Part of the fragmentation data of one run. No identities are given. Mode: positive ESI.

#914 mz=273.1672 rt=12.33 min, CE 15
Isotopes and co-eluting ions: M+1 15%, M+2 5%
```text
1) 122.096[11]
2) 137.110[10]
3) 164.053[11]
4) 172.112[15]
5) 173.111[14]
6) 176.144[19]
7) 194.068[11]
8) 196.102[15]
9) 204.110[17]
10) 214.113[20]
11) 224.938[17]
12) 225.906[17]
13) 254.151[14]
14) 273.168[100]
```

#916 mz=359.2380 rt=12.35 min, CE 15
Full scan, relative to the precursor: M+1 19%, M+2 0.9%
```text
1) 122.077[9]
2) 137.924[14]
3) 162.876[12]
4) 167.131[10]
5) 198.853[10]
6) 263.119[10]
7) 273.809[12]
8) 275.692[18]
9) 312.904[10]
10) 325.350[14]
11) 328.289[10]
12) 330.691[10]
13) 334.780[11]
14) 359.238[100]
```

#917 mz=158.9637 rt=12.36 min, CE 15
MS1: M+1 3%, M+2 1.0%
```text
1) 106.054[53]
2) 115.056[100]
3) 117.057[42]
4) 120.082[56]
5) 122.084[82]
6) 136.090[89]
7) 143.076[98]
8) 144.083[40]
```

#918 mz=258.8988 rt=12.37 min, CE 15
```text
1) 104.127[59]
2) 159.065[100]
3) 162.130[67]
4) 163.091[73]
5) 184.101[47]
6) 185.096[70]
7) 186.042[87]
8) 200.100[90]
9) 204.780[50]
10) 213.103[50]
11) 216.136[77]
12) 231.107[50]
```

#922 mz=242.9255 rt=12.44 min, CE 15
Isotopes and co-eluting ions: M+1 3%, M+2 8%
```text
1) 110.075[69]
2) 121.051[89]
3) 137.086[78]
4) 171.033[66]
5) 172.115[58]
6) 173.120[58]
7) 185.048[78]
8) 187.099[100]
9) 191.091[100]
10) 200.071[61]
11) 203.154[67]
12) 205.065[67]
13) 227.125[83]
14) 230.127[69]
```

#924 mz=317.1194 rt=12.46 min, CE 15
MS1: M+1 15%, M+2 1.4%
```text
1) 137.017[14]
2) 154.965[16]
3) 162.090[20]
4) 201.865[9]
5) 207.081[9]
6) 212.110[11]
7) 218.125[23]
8) 239.153[12]
9) 273.193[12]
10) 317.118[100]
```

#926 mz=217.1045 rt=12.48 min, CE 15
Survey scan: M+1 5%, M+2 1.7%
```text
1) 103.021[54]
2) 108.130[100]
3) 119.062[94]
4) 121.087[64]
5) 123.078[64]
6) 133.075[82]
7) 143.000[66]
8) 147.092[62]
9) 158.096[60]
10) 161.107[68]
11) 192.897[64]
12) 200.174[56]
13) 203.089[96]
14) 205.099[64]
```

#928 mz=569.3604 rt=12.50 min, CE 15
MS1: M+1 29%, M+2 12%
```text
1) 221.139[10]
2) 241.050[18]
3) 306.301[11]
4) 311.077[10]
5) 421.906[11]
6) 433.762[16]
7) 437.030[12]
8) 494.806[14]
9) 507.187[19]
10) 509.982[23]
11) 510.080[14]
12) 553.425[16]
13) 562.490[10]
14) 569.360[100]
```

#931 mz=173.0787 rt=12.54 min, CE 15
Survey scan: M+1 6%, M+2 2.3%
```text
1) 101.920[35]
2) 110.061[100]
3) 118.972[56]
4) 125.156[37]
5) 126.107[77]
6) 130.062[83]
7) 131.008[35]
8) 133.903[38]
9) 143.886[44]
10) 145.065[54]
11) 158.072[58]
12) 169.948[46]
13) 170.034[40]
14) 171.147[50]
```

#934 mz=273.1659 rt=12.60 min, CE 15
```text
1) 106.065[21]
2) 111.082[21]
3) 128.849[10]
4) 130.064[11]
5) 151.031[26]
6) 172.063[14]
7) 180.078[31]
8) 184.110[13]
9) 194.100[14]
10) 195.093[11]
11) 196.111[18]
12) 205.115[11]
13) 251.927[12]
14) 273.168[100]
```

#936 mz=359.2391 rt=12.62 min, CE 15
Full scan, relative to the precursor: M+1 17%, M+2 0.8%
```text
1) 120.933[16]
2) 159.207[13]
3) 177.090[13]
4) 181.071[13]
5) 204.763[12]
6) 218.828[11]
7) 231.059[15]
8) 259.211[12]
9) 264.265[11]
10) 288.127[11]
11) 300.144[12]
12) 318.285[12]
13) 331.020[14]
14) 359.238[100]
```

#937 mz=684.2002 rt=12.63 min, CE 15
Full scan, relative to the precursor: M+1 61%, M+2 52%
```text
1) 147.066[41]
2) 149.044[16]
3) 207.029[17]
4) 207.035[30]
5) 221.085[56]
6) 267.000[22]
7) 281.052[26]
8) 341.017[100]
9) 342.018[28]
10) 343.013[18]
11) 355.066[26]
12) 356.069[16]
13) 429.088[54]
14) 430.085[22]
```

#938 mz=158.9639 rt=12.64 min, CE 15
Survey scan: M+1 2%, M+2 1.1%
```text
1) 115.054[96]
2) 132.083[65]
3) 141.056[29]
4) 143.072[35]
5) 148.071[49]
6) 157.090[100]
```

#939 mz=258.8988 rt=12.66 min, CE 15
```text
1) 104.049[100]
2) 129.072[45]
3) 141.008[36]
4) 160.111[23]
5) 167.039[41]
6) 187.792[91]
7) 188.094[29]
8) 192.968[22]
9) 203.127[28]
10) 210.128[41]
11) 217.140[32]
12) 219.161[41]
13) 245.155[22]
14) 248.285[41]
```

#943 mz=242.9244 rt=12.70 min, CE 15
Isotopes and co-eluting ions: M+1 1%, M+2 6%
```text
1) 119.059[57]
2) 120.079[52]
3) 122.085[55]
4) 130.076[100]
5) 151.156[45]
6) 156.903[45]
7) 162.087[67]
8) 162.100[48]
9) 167.090[90]
10) 172.117[52]
11) 198.103[60]
12) 203.126[64]
13) 225.135[74]
14) 226.101[55]
```

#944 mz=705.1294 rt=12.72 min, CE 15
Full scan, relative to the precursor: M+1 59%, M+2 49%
```text
1) 158.958[19]
2) 253.951[17]
3) 286.183[21]
4) 355.047[20]
5) 403.690[22]
6) 417.840[18]
7) 433.823[18]
8) 495.264[23]
9) 504.832[18]
10) 559.473[18]
11) 592.033[30]
12) 690.583[18]
13) 703.340[20]
14) 705.131[100]
```

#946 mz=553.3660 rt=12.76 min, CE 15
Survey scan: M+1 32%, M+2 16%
```text
1) 157.887[9]
2) 170.127[11]
3) 179.984[8]
4) 249.199[8]
5) 262.226[8]
6) 294.060[14]
7) 348.872[8]
8) 412.671[11]
9) 440.198[8]
10) 450.694[15]
11) 457.830[8]
12) 475.428[8]
13) 507.748[8]
14) 553.365[100]
```

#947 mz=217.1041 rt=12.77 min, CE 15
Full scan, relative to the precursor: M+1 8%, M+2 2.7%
```text
1) 128.063[14]
2) 145.083[12]
3) 148.114[17]
4) 153.029[23]
5) 159.068[14]
6) 160.088[17]
7) 160.099[23]
8) 161.117[19]
9) 175.127[15]
10) 177.097[23]
11) 186.081[12]
12) 191.072[12]
13) 203.088[12]
14) 217.103[100]
```

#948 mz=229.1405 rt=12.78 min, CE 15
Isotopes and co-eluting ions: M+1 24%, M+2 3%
```text
1) 115.153[33]
2) 122.073[34]
3) 135.107[47]
4) 142.051[33]
5) 146.100[65]
6) 150.086[56]
7) 150.106[35]
8) 159.082[44]
9) 160.089[69]
10) 173.094[44]
11) 189.115[36]
12) 190.103[35]
13) 206.787[38]
14) 229.139[100]
```

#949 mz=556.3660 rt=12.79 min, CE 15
```text
1) 113.103[55]
2) 148.984[38]
3) 150.959[55]
4) 150.974[70]
5) 158.028[100]
6) 192.907[60]
7) 216.840[48]
8) 218.834[50]
9) 226.952[67]
10) 261.055[40]
11) 311.293[50]
12) 355.171[48]
13) 359.219[48]
14) 433.122[55]
```

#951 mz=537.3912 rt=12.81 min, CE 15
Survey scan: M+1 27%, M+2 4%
```text
1) 231.857[2]
2) 350.767[1]
3) 369.204[2]
4) 405.831[2]
5) 419.508[2]
6) 444.155[2]
7) 464.351[1]
8) 467.176[1]
9) 485.472[2]
10) 488.663[2]
11) 500.742[2]
12) 511.530[2]
13) 519.054[2]
14) 537.393[100]
```

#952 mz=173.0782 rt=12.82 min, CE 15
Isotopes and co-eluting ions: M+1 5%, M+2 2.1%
```text
1) 105.044[22]
2) 119.062[19]
3) 121.063[19]
4) 127.054[15]
5) 130.038[28]
6) 132.082[100]
7) 133.075[22]
8) 134.071[19]
9) 144.082[46]
10) 145.083[23]
11) 147.090[21]
12) 161.092[27]
13) 162.090[27]
14) 162.103[66]
```

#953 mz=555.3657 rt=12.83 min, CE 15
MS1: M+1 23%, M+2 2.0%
```text
1) 135.001[58]
2) 166.146[57]
3) 208.011[64]
4) 226.860[64]
5) 268.846[76]
6) 271.149[82]
7) 284.824[55]
8) 304.978[58]
9) 313.695[58]
10) 375.695[100]
11) 387.301[67]
12) 418.173[64]
13) 459.943[58]
14) 550.932[64]
```

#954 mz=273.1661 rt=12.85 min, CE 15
```text
1) 107.076[15]
2) 130.065[25]
3) 159.102[26]
4) 160.114[36]
5) 173.120[43]
6) 176.146[22]
7) 183.036[16]
8) 185.112[39]
9) 188.096[15]
10) 203.087[19]
11) 235.160[14]
12) 235.195[16]
13) 238.163[29]
14) 273.166[100]
```

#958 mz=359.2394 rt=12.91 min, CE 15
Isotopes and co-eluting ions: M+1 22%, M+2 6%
```text
1) 119.086[17]
2) 146.096[6]
3) 161.083[7]
4) 240.269[10]
5) 242.278[5]
6) 268.295[4]
7) 294.078[6]
8) 331.184[5]
9) 333.295[5]
10) 345.289[10]
11) 359.241[100]
```

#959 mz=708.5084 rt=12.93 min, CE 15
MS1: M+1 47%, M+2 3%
```text
1) 176.068[17]
2) 368.876[18]
3) 439.198[56]
4) 440.206[18]
5) 495.260[100]
6) 496.263[27]
7) 515.986[12]
8) 551.321[30]
9) 552.330[44]
10) 553.331[17]
11) 607.387[40]
12) 663.453[20]
13) 664.454[25]
14) 665.466[24]
```

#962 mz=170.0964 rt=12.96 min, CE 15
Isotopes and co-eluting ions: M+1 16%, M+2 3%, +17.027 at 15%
```text
1) 127.054[8]
2) 128.125[15]
3) 144.085[26]
4) 146.093[9]
5) 153.071[23]
6) 154.063[7]
7) 156.080[13]
8) 156.085[8]
9) 157.091[7]
10) 170.100[100]
```

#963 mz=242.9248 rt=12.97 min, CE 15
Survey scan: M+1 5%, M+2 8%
```text
1) 104.062[57]
2) 120.060[58]
3) 160.089[40]
4) 161.137[33]
5) 165.111[72]
6) 171.094[52]
7) 171.142[47]
8) 175.083[52]
9) 182.128[41]
10) 185.108[100]
11) 188.942[45]
12) 209.110[59]
13) 227.100[64]
14) 232.760[45]
```

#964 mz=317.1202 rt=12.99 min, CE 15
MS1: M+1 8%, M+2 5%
```text
1) 122.068[35]
2) 128.063[25]
3) 162.068[22]
4) 183.081[37]
5) 188.059[24]
6) 232.085[25]
7) 232.141[35]
8) 236.988[33]
9) 246.040[27]
10) 249.126[24]
11) 253.140[22]
12) 262.159[20]
13) 276.844[34]
14) 317.122[100]
```

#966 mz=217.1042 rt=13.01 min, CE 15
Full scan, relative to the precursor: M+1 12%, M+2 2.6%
```text
1) 103.095[32]
2) 124.115[32]
3) 127.017[52]
4) 135.921[62]
5) 151.040[33]
6) 165.979[45]
7) 168.932[42]
8) 171.053[46]
9) 172.006[34]
10) 189.129[100]
11) 190.058[33]
12) 191.104[41]
13) 206.249[33]
14) 212.892[65]
```

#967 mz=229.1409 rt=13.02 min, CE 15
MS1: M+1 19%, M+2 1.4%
```text
1) 108.083[48]
2) 127.935[25]
3) 158.143[80]
4) 163.123[100]
5) 172.037[28]
6) 174.125[27]
7) 186.126[57]
8) 189.107[38]
9) 191.006[40]
10) 200.117[85]
11) 202.094[67]
12) 211.059[38]
13) 212.236[43]
14) 229.144[65]
```

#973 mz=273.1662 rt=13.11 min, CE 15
```text
1) 122.073[26]
2) 130.064[29]
3) 147.091[20]
4) 191.113[22]
5) 213.139[22]
6) 217.133[21]
7) 229.130[26]
8) 230.138[33]
9) 235.087[20]
10) 248.173[22]
11) 255.115[27]
12) 259.998[21]
13) 265.169[37]
14) 273.167[100]
```

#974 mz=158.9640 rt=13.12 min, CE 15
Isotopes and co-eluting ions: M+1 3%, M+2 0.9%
```text
1) 130.067[65]
2) 131.057[44]
3) 133.078[97]
4) 144.082[44]
5) 147.089[100]
```

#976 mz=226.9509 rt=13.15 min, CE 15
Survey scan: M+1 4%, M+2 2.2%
```text
1) 102.139[64]
2) 134.106[42]
3) 139.053[58]
4) 141.090[53]
5) 143.980[62]
6) 148.083[100]
7) 148.091[40]
8) 151.107[47]
9) 161.969[39]
10) 170.076[50]
11) 173.068[49]
12) 173.217[54]
13) 212.110[40]
14) 219.925[39]
```

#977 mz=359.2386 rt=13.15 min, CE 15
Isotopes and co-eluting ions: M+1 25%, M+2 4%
```text
1) 130.062[4]
2) 137.944[6]
3) 140.837[7]
4) 177.017[7]
5) 179.933[6]
6) 180.099[9]
7) 186.076[7]
8) 204.099[5]
9) 208.180[7]
10) 240.126[6]
11) 244.091[5]
12) 321.325[6]
13) 322.278[7]
14) 359.240[100]
```

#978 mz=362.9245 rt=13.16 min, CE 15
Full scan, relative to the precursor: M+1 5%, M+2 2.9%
```text
1) 112.895[100]
2) 131.088[34]
3) 201.134[28]
4) 215.119[40]
5) 217.112[43]
6) 235.105[28]
7) 253.106[31]
8) 254.927[58]
9) 267.749[31]
10) 268.080[29]
11) 273.074[40]
12) 288.223[38]
13) 327.715[32]
14) 331.763[28]
```

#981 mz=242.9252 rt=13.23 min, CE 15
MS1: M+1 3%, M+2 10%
```text
1) 109.046[79]
2) 109.987[68]
3) 112.141[61]
4) 124.918[71]
5) 126.160[70]
6) 131.876[66]
7) 156.919[100]
8) 162.025[88]
9) 172.113[68]
10) 182.169[66]
11) 190.179[62]
12) 201.206[66]
13) 203.933[64]
14) 231.812[62]
```

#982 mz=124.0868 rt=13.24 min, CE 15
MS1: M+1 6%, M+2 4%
```text
1) 121.321[23]
2) 124.088[100]
```

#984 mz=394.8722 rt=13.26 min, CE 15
```text
1) 118.848[51]
2) 124.086[92]
3) 148.089[100]
4) 165.085[36]
5) 174.927[57]
6) 179.859[66]
7) 200.091[64]
8) 271.160[40]
9) 272.168[55]
10) 278.121[60]
11) 313.266[43]
12) 319.131[38]
13) 353.216[38]
14) 381.232[42]
```

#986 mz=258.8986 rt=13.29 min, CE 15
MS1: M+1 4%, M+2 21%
```text
1) 113.886[91]
2) 125.099[63]
3) 147.104[100]
4) 153.138[65]
5) 195.890[65]
6) 196.938[72]
7) 204.230[100]
8) 227.957[69]
9) 230.150[65]
10) 231.199[65]
11) 234.289[67]
12) 235.236[85]
13) 252.803[74]
14) 256.138[70]
```

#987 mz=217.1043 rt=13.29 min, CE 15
```text
1) 107.074[34]
2) 118.061[30]
3) 128.061[33]
4) 129.063[34]
5) 132.044[34]
6) 133.049[36]
7) 133.077[100]
8) 146.094[42]
9) 147.078[36]
10) 160.109[39]
11) 186.036[33]
12) 194.080[31]
13) 194.091[34]
14) 202.160[31]
```

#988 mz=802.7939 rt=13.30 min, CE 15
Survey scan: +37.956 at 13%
```text
1) 106.950[71]
2) 122.924[86]
3) 124.923[29]
4) 164.150[33]
5) 174.940[66]
6) 226.951[36]
7) 242.926[69]
8) 258.899[98]
9) 258.906[26]
10) 259.913[51]
11) 378.897[100]
12) 395.891[39]
13) 446.877[27]
14) 582.861[34]
```

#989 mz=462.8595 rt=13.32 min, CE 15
```text
1) 106.951[34]
2) 122.061[15]
3) 122.924[100]
4) 124.919[16]
5) 134.068[12]
6) 160.092[16]
7) 163.988[12]
8) 202.858[16]
9) 214.181[12]
10) 280.026[23]
11) 297.186[33]
12) 351.102[14]
13) 383.160[20]
14) 443.276[13]
```

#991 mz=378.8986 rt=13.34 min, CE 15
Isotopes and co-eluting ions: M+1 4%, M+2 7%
```text
1) 107.099[73]
2) 108.046[74]
3) 114.995[74]
4) 124.085[81]
5) 134.937[100]
6) 142.149[85]
7) 143.010[74]
8) 158.052[73]
9) 181.904[74]
10) 188.147[74]
11) 223.915[76]
12) 280.199[76]
13) 281.187[71]
14) 297.936[74]
```

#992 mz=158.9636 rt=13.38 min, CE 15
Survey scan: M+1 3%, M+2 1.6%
```text
1) 115.057[100]
2) 143.071[48]
3) 143.076[72]
```

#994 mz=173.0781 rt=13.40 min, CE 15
```text
1) 106.065[96]
2) 112.921[34]
3) 131.058[54]
4) 132.955[41]
5) 133.929[100]
6) 135.927[52]
7) 144.082[45]
8) 157.075[76]
9) 173.081[100]
```

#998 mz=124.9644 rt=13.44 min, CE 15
```text
1) 103.097[100]
2) 109.193[55]
3) 117.332[48]
4) 121.993[84]
```

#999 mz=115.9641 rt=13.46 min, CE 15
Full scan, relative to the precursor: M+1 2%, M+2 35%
```text
1) 108.365[100]
```

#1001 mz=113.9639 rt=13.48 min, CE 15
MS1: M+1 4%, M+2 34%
```text
1) 100.190[24]
2) 101.781[30]
3) 105.669[24]
4) 106.785[28]
5) 109.812[100]
6) 111.129[36]
7) 111.309[34]
8) 111.386[39]
```

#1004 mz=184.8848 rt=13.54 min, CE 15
```text
1) 100.957[100]
2) 100.967[55]
3) 102.893[96]
4) 143.922[55]
```

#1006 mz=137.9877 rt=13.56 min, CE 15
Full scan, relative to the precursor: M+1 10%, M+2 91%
```text
1) 101.951[6]
2) 101.962[10]
3) 121.861[5]
4) 125.037[4]
5) 131.132[100]
6) 132.138[5]
```

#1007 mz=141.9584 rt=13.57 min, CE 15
```text
1) 102.013[71]
2) 102.956[47]
3) 104.006[47]
4) 128.638[61]
5) 136.466[53]
6) 140.454[100]
```

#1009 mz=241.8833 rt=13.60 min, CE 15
```text
1) 101.977[17]
2) 113.883[6]
3) 118.923[7]
4) 136.898[7]
5) 145.967[7]
6) 158.885[8]
7) 159.898[12]
8) 160.119[100]
9) 162.877[8]
10) 168.868[10]
11) 219.886[8]
12) 220.829[7]
13) 236.860[14]
14) 239.851[9]
```

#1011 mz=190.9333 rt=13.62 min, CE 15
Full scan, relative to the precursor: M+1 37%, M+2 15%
```text
1) 101.987[17]
2) 103.869[40]
3) 107.050[100]
4) 111.969[22]
5) 115.133[23]
6) 121.883[20]
7) 127.867[28]
8) 135.043[36]
9) 140.074[75]
10) 163.057[20]
11) 165.029[21]
12) 175.859[27]
13) 183.950[22]
14) 184.215[26]
```

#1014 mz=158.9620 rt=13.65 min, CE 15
```text
1) 115.055[87]
2) 116.974[100]
```

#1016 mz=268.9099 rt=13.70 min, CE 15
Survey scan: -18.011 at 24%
```text
1) 132.904[70]
2) 140.873[31]
3) 141.921[20]
4) 142.930[28]
5) 150.911[25]
6) 160.884[100]
7) 162.897[30]
8) 166.932[41]
9) 166.938[21]
10) 185.881[22]
11) 191.079[44]
12) 214.269[49]
13) 215.890[28]
14) 222.819[22]
```

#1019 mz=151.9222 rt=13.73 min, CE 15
```text
1) 110.988[13]
2) 113.964[100]
3) 128.052[12]
```

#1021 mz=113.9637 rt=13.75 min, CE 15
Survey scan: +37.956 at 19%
```text
1) 100.036[100]
2) 102.997[63]
3) 103.918[49]
4) 109.967[37]
5) 110.926[47]
```

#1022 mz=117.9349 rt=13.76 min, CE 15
```text
1) 118.086[100]
```

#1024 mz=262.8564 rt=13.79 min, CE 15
```text
1) 111.980[5]
2) 130.907[16]
3) 131.907[6]
4) 132.908[12]
5) 133.912[73]
6) 134.913[28]
7) 151.923[100]
8) 169.888[13]
9) 169.933[10]
10) 172.881[8]
11) 187.854[8]
12) 219.251[6]
13) 227.878[9]
14) 248.825[6]
```

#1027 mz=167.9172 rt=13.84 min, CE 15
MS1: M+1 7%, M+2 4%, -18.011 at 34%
```text
1) 104.959[88]
2) 116.059[70]
3) 122.968[100]
4) 124.971[46]
```

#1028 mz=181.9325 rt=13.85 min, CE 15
```text
1) 100.958[70]
2) 100.985[100]
3) 128.063[53]
4) 141.962[73]
5) 142.077[67]
6) 166.087[50]
```

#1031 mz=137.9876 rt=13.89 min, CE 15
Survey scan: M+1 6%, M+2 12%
```text
1) 108.987[100]
2) 119.104[70]
3) 120.003[56]
4) 120.082[68]
5) 126.921[39]
```

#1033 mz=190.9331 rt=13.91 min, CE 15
```text
1) 101.940[48]
2) 102.941[35]
3) 130.966[58]
4) 134.890[65]
5) 150.914[100]
6) 152.062[67]
7) 152.905[45]
8) 180.067[58]
```

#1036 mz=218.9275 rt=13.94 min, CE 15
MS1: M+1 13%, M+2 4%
```text
1) 101.964[52]
2) 102.033[38]
3) 111.139[40]
4) 115.979[73]
5) 127.915[52]
6) 132.973[44]
7) 133.912[73]
8) 136.931[100]
9) 139.048[49]
10) 143.139[38]
11) 167.012[41]
12) 174.148[35]
13) 175.799[77]
14) 198.204[52]
```

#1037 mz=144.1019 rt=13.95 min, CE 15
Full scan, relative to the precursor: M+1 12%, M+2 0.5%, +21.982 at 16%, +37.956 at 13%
```text
1) 141.315[22]
2) 144.103[100]
```

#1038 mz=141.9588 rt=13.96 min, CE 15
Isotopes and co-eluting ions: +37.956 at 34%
```text
1) 104.009[100]
```

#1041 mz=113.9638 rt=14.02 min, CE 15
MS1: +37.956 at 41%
```text
1) 102.637[100]
2) 103.320[52]
```

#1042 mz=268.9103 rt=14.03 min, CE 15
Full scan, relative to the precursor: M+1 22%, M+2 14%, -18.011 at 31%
```text
1) 110.974[31]
2) 149.906[35]
3) 150.916[81]
4) 166.934[42]
5) 167.875[33]
6) 167.917[100]
7) 173.180[60]
8) 183.097[33]
9) 186.917[35]
10) 194.910[33]
11) 196.870[31]
12) 209.873[32]
13) 210.874[75]
14) 229.891[33]
```

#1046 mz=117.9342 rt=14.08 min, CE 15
```text
1) 106.423[100]
```

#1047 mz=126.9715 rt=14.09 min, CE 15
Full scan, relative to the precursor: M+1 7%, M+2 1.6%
```text
1) 119.646[100]
```

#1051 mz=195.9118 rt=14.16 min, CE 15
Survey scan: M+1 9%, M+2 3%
```text
1) 103.947[100]
2) 110.016[100]
3) 111.126[30]
4) 113.940[47]
5) 114.958[30]
6) 115.854[40]
7) 121.846[58]
8) 138.958[36]
9) 145.119[28]
10) 153.954[30]
11) 163.935[30]
12) 164.870[77]
13) 182.059[74]
14) 188.143[85]
```

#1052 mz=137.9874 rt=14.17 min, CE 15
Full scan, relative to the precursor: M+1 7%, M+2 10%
```text
1) 108.350[100]
2) 120.452[15]
```

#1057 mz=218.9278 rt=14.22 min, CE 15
```text
1) 116.063[81]
2) 118.922[67]
3) 130.909[33]
4) 132.901[40]
5) 133.914[47]
6) 143.069[46]
7) 150.916[50]
8) 164.805[40]
9) 185.912[81]
10) 188.906[100]
11) 205.121[42]
12) 217.088[31]
```

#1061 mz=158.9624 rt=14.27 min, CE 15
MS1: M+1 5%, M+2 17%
```text
1) 113.965[44]
2) 118.921[100]
3) 131.085[50]
4) 137.078[74]
5) 147.987[50]
```

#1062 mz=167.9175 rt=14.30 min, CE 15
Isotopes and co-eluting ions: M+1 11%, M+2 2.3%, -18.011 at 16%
```text
1) 112.956[100]
2) 152.059[71]
```

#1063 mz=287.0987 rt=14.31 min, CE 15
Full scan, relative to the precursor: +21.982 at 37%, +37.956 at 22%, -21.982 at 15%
```text
1) 110.971[9]
2) 111.893[32]
3) 166.934[12]
4) 172.861[10]
5) 209.873[100]
6) 210.097[17]
7) 210.874[13]
8) 211.870[30]
9) 211.889[14]
10) 212.868[10]
11) 227.875[11]
12) 227.884[17]
13) 228.889[16]
14) 241.144[11]
```

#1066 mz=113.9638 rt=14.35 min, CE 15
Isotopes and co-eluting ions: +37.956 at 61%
```text
1) 108.456[100]
2) 108.883[69]
```

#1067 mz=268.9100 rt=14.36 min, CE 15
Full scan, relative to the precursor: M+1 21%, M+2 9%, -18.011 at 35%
```text
1) 124.952[66]
2) 130.910[58]
3) 133.914[54]
4) 148.925[43]
5) 153.009[56]
6) 157.898[40]
7) 174.901[57]
8) 185.062[41]
9) 192.977[76]
10) 198.035[66]
11) 210.882[100]
12) 212.871[68]
13) 222.819[69]
14) 265.792[69]
```

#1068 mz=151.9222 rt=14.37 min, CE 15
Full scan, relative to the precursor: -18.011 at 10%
```text
1) 110.983[34]
2) 113.965[100]
3) 118.794[27]
```

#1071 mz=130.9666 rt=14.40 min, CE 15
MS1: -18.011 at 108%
```text
1) 106.065[78]
2) 122.865[100]
3) 123.927[76]
4) 128.830[55]
```

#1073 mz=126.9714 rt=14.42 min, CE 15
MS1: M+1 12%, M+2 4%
```text
1) 118.723[100]
```

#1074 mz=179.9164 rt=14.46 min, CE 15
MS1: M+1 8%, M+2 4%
```text
1) 120.938[81]
2) 122.946[100]
3) 122.961[61]
4) 138.019[83]
```

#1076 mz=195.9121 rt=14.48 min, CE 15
```text
1) 122.883[34]
2) 129.995[39]
3) 138.952[46]
4) 139.072[100]
5) 150.967[48]
6) 153.827[73]
7) 167.012[51]
8) 168.084[49]
9) 194.203[59]
```

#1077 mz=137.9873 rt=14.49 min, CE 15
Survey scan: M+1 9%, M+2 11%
```text
1) 123.197[100]
```

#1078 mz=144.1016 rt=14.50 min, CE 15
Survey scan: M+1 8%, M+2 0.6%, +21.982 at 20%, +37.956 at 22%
```text
1) 100.255[27]
2) 144.100[100]
```

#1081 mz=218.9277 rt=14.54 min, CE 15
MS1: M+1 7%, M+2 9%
```text
1) 111.892[24]
2) 118.918[25]
3) 118.923[23]
4) 130.926[25]
5) 132.906[20]
6) 133.908[33]
7) 136.930[100]
8) 138.012[34]
9) 149.908[22]
10) 151.920[33]
11) 152.086[25]
12) 165.066[26]
13) 198.791[37]
14) 203.868[27]
```

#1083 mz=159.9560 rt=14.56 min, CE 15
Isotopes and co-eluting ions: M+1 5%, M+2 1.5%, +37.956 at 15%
```text
1) 112.965[95]
2) 126.696[100]
3) 143.932[79]
```

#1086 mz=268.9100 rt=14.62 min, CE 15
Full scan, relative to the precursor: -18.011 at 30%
```text
1) 115.875[55]
2) 148.922[100]
3) 149.906[45]
4) 152.197[35]
5) 174.084[45]
6) 188.850[47]
7) 192.868[33]
8) 192.874[25]
9) 195.872[25]
10) 210.883[31]
11) 212.872[32]
12) 228.898[30]
13) 238.879[27]
14) 243.077[27]
```

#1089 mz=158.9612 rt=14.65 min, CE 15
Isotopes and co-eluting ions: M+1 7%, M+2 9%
```text
1) 116.927[100]
2) 142.686[63]
3) 142.781[56]
4) 142.917[100]
```

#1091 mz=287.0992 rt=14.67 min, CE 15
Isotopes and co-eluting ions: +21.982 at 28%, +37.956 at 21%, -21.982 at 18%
```text
1) 130.981[12]
2) 144.105[18]
3) 167.917[14]
4) 184.895[12]
5) 209.872[100]
6) 210.881[26]
7) 217.946[12]
8) 221.980[11]
9) 222.861[14]
10) 229.868[13]
11) 236.070[20]
12) 239.828[13]
13) 245.127[13]
14) 270.820[11]
```

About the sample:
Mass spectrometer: Waters SYNAPT G2-S
